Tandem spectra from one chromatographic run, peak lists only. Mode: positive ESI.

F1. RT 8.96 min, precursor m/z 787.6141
mass, I
146.9834, 80
174.9513, 51
184.0728, 385
200.9489, 53
226.9509, 120
310.9271, 76
349.1801, 39
350.1960, 46
369.3529, 36
371.2509, 44
378.9005, 52
401.2708, 49
403.2527, 142
405.2644, 36
417.2647, 46
418.2297, 37
419.1684, 64
419.2728, 999
420.2701, 340
421.2534, 208
422.2523, 85
717.5476, 94
718.5324, 62
729.5797, 42
771.5807, 48
784.5766, 52
785.6035, 395
787.6099, 698

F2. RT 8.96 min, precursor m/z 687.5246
mass, I
107.0845, 47
109.1020, 26
123.1173, 32
135.1175, 29
161.1330, 105
165.1642, 43
175.1486, 28
200.9519, 60
201.1671, 26
213.0833, 30
226.9555, 30
247.2386, 44
303.2304, 95
304.2266, 56
317.0369, 35
317.1049, 50
317.1694, 954
318.1798, 177
319.1069, 65
319.1858, 999
320.1846, 128
369.3486, 150
387.2333, 28
416.3378, 26
617.4088, 28
685.3686, 43
685.5184, 348
687.5256, 434

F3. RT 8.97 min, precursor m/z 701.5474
mass, I
124.9967, 34
158.9644, 114
161.1396, 28
175.1410, 31
184.0717, 408
200.9469, 47
226.8922, 29
226.9499, 346
273.2538, 31
294.8638, 31
294.9236, 30
303.2320, 71
317.1761, 90
319.0235, 33
319.1237, 86
319.1830, 999
320.1884, 271
321.1805, 41
334.2007, 62
335.2131, 61
349.1923, 43
362.8488, 30
362.9303, 29
369.3472, 36
383.3414, 41
697.4833, 28
699.5212, 39
701.5486, 381

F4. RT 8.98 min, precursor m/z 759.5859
mass, I
184.0716, 428
185.0771, 36
226.9526, 28
360.2175, 22
377.2302, 36
379.2049, 60
389.2287, 62
389.2622, 41
390.2346, 29
390.2646, 24
391.2425, 999
392.2457, 273
393.2318, 33
756.6046, 33
757.5734, 76
759.5872, 672

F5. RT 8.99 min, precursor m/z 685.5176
mass, I
147.1156, 38
149.1122, 22
163.1555, 25
175.1441, 27
200.9559, 39
216.9057, 33
226.9477, 30
317.1709, 999
318.1729, 216
319.1830, 405
320.1797, 90
321.1936, 22
369.3503, 44
682.5419, 29
685.5118, 447

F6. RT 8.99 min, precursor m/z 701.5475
mass, I
147.1134, 28
149.1294, 21
158.9623, 80
175.1469, 26
184.0736, 356
200.9528, 45
215.1812, 27
226.9519, 324
303.2243, 38
317.1691, 77
318.1762, 44
319.1136, 44
319.1856, 999
320.1892, 164
321.1893, 28
334.1962, 47
335.2145, 22
349.1956, 50
362.9240, 22
383.3708, 61
698.5081, 41
699.5751, 22
701.5460, 413

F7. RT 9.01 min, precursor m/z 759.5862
mass, I
184.0722, 307
185.0751, 22
226.9508, 33
377.2308, 35
379.1990, 29
389.2246, 27
389.2630, 33
390.2125, 26
391.2427, 999
392.2461, 251
393.2428, 45
756.5939, 21
757.5787, 70
759.5853, 652

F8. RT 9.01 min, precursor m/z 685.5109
mass, I
175.9543, 21
184.0678, 28
216.9208, 21
218.9222, 22
226.9514, 32
300.1812, 35
317.1019, 64
317.1692, 999
318.1703, 204
319.1873, 306
320.1812, 44
369.3458, 36
685.5143, 403

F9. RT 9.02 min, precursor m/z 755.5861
mass, I
146.9846, 35
184.0721, 790
185.0764, 57
341.2136, 25
361.2445, 24
377.2269, 91
378.2240, 41
387.2440, 64
388.2433, 37
389.1693, 23
389.2617, 191
390.2294, 47
390.2662, 49
391.2392, 999
392.2443, 57
570.5176, 122
571.4568, 28
571.5239, 69
694.5165, 103
695.5247, 58
753.5731, 39
755.5914, 162

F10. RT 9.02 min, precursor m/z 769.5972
mass, I
158.9640, 117
161.1355, 58
184.0725, 566
196.0690, 115
200.9465, 65
226.9519, 794
294.9411, 61
324.2059, 58
361.2255, 68
362.9327, 85
369.3506, 107
370.3462, 87
371.2564, 62
387.2451, 139
389.2574, 466
390.2704, 171
391.2444, 999
392.2451, 205
399.2221, 70
401.2223, 99
402.2298, 69
403.2386, 146
404.2385, 243
405.2201, 119
405.2652, 162
406.2544, 59
419.2718, 93
769.5916, 339

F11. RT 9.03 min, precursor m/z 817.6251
mass, I
124.0922, 95
146.9868, 94
184.0717, 999
185.0756, 81
200.9503, 129
216.9201, 178
226.9517, 92
320.8653, 58
361.2380, 63
378.9005, 63
417.2634, 62
430.2421, 85
433.2849, 64
447.2785, 98
448.2659, 396
449.2757, 297
450.2315, 64
450.2746, 96
570.5248, 105
615.5163, 63
694.5251, 135
746.5724, 61
753.5864, 99
759.5773, 62
784.5466, 73
814.6016, 64
815.6149, 266
817.6268, 473

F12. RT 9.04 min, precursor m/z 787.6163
mass, I
147.1098, 26
158.9630, 24
184.0716, 103
226.9497, 36
335.1861, 25
349.1934, 36
361.2368, 22
378.9069, 36
401.2587, 55
403.2437, 53
405.2490, 23
417.2650, 30
418.2473, 41
419.1755, 27
419.2726, 999
420.2784, 262
421.2599, 111
422.2626, 24
716.5574, 28
717.5432, 50
718.5496, 20
785.6105, 197
787.6201, 747

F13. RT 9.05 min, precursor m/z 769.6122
mass, I
147.1088, 105
158.9622, 155
184.0318, 54
184.0704, 539
189.1579, 64
200.9505, 96
226.9526, 751
317.1789, 65
341.2116, 55
362.8404, 89
362.9161, 50
387.2528, 222
388.2386, 50
389.2094, 67
389.2576, 337
390.2417, 102
390.2679, 138
391.2426, 999
392.2294, 113
401.2287, 139
402.2322, 162
403.2394, 216
404.2038, 51
404.2432, 85
405.2471, 240
498.8569, 55
767.5823, 72
767.6230, 84

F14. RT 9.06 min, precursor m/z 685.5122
mass, I
317.1696, 999
318.1738, 204
319.1861, 126
685.5129, 365

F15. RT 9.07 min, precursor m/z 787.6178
mass, I
184.0684, 103
350.1979, 21
371.2541, 23
389.2260, 21
401.2657, 40
403.2433, 43
417.2537, 30
418.2605, 36
419.1665, 52
419.2750, 936
420.2010, 43
420.2776, 231
421.2689, 85
716.5624, 22
717.5440, 37
729.5848, 19
784.5991, 20
785.6027, 206
787.6172, 999

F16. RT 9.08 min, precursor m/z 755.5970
mass, I
146.9803, 23
184.0734, 392
375.2093, 24
377.2264, 101
378.2339, 21
387.2443, 30
388.2490, 24
389.2307, 59
389.2650, 98
390.2662, 29
391.2430, 999
392.2491, 46
570.5229, 81
571.5294, 34
694.5186, 51
695.5222, 38
753.5897, 30
755.5957, 70

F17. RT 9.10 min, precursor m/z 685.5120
mass, I
317.1691, 999
318.1724, 173
319.1822, 69
685.5123, 371

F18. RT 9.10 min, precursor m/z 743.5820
mass, I
184.0692, 90
200.9517, 138
226.9530, 32
336.9274, 63
344.1746, 29
359.2122, 88
361.2313, 274
362.2355, 75
363.2133, 55
369.3447, 28
375.2466, 999
376.2483, 184
377.1412, 25
377.2268, 701
378.2292, 282
379.2162, 29
389.2659, 70
741.5659, 31
743.5837, 949

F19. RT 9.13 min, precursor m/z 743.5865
mass, I
149.1286, 21
184.0727, 87
200.9504, 140
336.9250, 25
344.1797, 22
349.1978, 34
359.2177, 117
361.2325, 282
362.2279, 48
363.2268, 25
369.3464, 34
375.2487, 999
376.2501, 224
377.1182, 26
377.2266, 780
378.2287, 261
379.2036, 26
379.2372, 34
389.2741, 33
390.2675, 21
741.5793, 37
743.5841, 899

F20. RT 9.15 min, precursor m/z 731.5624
mass, I
184.0735, 400
349.1963, 999
350.2014, 215
351.1947, 27
361.2312, 510
362.2372, 115
363.2130, 107
383.3315, 28
729.4414, 20
729.5802, 241
731.5599, 588

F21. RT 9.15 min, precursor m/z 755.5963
mass, I
184.0721, 175
317.1716, 32
377.2276, 135
378.2289, 28
389.2616, 42
391.2427, 999
392.2526, 55
570.5180, 50
685.5132, 24
694.5222, 37
755.5972, 41

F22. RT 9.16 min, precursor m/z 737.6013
mass, I
95.0828, 123
135.1123, 180
147.0939, 119
147.1167, 218
149.1332, 134
161.1321, 294
175.1493, 155
184.0748, 381
200.9523, 258
226.9507, 410
229.1983, 121
243.2038, 128
291.2248, 150
308.2245, 122
326.2284, 125
333.2256, 112
334.2436, 112
349.1826, 160
350.1968, 123
351.1976, 162
351.2545, 125
369.3473, 999
370.3460, 207
384.3347, 138
734.5273, 121
734.5733, 248
735.5292, 130
735.6003, 130

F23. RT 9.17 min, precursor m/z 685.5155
mass, I
317.1708, 999
318.1748, 189
319.1787, 32
685.5154, 410

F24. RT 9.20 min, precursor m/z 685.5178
mass, I
317.1711, 999
318.1748, 184
319.1814, 38
685.5165, 453

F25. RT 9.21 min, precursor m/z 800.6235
mass, I
200.9455, 200
226.9521, 270
326.8922, 79
349.1953, 150
361.2365, 82
369.3576, 90
391.2421, 152
400.2562, 167
401.2325, 100
418.2638, 162
419.2444, 247
419.2771, 555
420.2865, 224
421.2664, 157
430.2341, 78
432.2728, 758
433.2826, 180
434.2629, 342
435.2646, 215
729.5831, 107
730.5768, 100
731.5500, 157
732.5545, 120
743.5822, 92
759.5885, 178
797.6305, 113
798.6113, 301
800.6214, 999

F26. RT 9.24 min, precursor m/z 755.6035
mass, I
184.0733, 94
317.1732, 25
377.2272, 119
378.2314, 27
387.2544, 20
388.2514, 21
389.2658, 49
391.2448, 999
392.2454, 75
570.5222, 21
685.5120, 24
755.5950, 43

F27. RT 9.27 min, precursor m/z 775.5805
mass, I
184.0763, 210
200.9521, 374
226.9471, 118
269.1717, 85
347.2196, 78
369.3445, 100
375.2158, 83
387.2544, 76
389.1527, 104
389.2268, 221
390.2357, 191
391.2368, 514
392.2478, 255
404.2536, 182
405.2579, 340
406.2602, 196
407.1837, 179
407.2387, 592
408.2436, 248
419.2783, 125
637.5054, 149
638.5108, 76
771.5819, 106
772.5740, 288
773.4376, 90
773.4988, 130
773.5956, 999
775.5835, 863

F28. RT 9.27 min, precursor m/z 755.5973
mass, I
184.0722, 103
317.1719, 25
341.2051, 26
359.2157, 24
373.2332, 23
377.2283, 168
378.2256, 28
387.2480, 35
388.2522, 23
389.2621, 48
391.2427, 999
392.2419, 61
570.5208, 27
685.5063, 33
694.5083, 20
755.5922, 62

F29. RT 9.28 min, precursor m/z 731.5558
mass, I
184.0713, 98
349.1958, 999
350.1975, 185
351.2017, 25
361.2321, 130
362.2280, 32
363.2099, 293
364.2165, 65
729.5705, 72
731.5551, 675

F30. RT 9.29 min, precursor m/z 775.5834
mass, I
184.0835, 84
200.9517, 196
226.9497, 184
237.1479, 84
269.1751, 185
270.1644, 91
317.1664, 103
369.3506, 87
389.2258, 336
391.2417, 494
392.2280, 170
393.2446, 93
403.2444, 90
404.2411, 176
405.2191, 171
405.2588, 372
406.2587, 128
407.1654, 89
407.2351, 693
408.2461, 237
419.2682, 86
419.2945, 95
637.4948, 183
771.5530, 94
772.5839, 391
773.4527, 86
773.6021, 688
775.5820, 999

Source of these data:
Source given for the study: animalia
Acquired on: maXis
Preparation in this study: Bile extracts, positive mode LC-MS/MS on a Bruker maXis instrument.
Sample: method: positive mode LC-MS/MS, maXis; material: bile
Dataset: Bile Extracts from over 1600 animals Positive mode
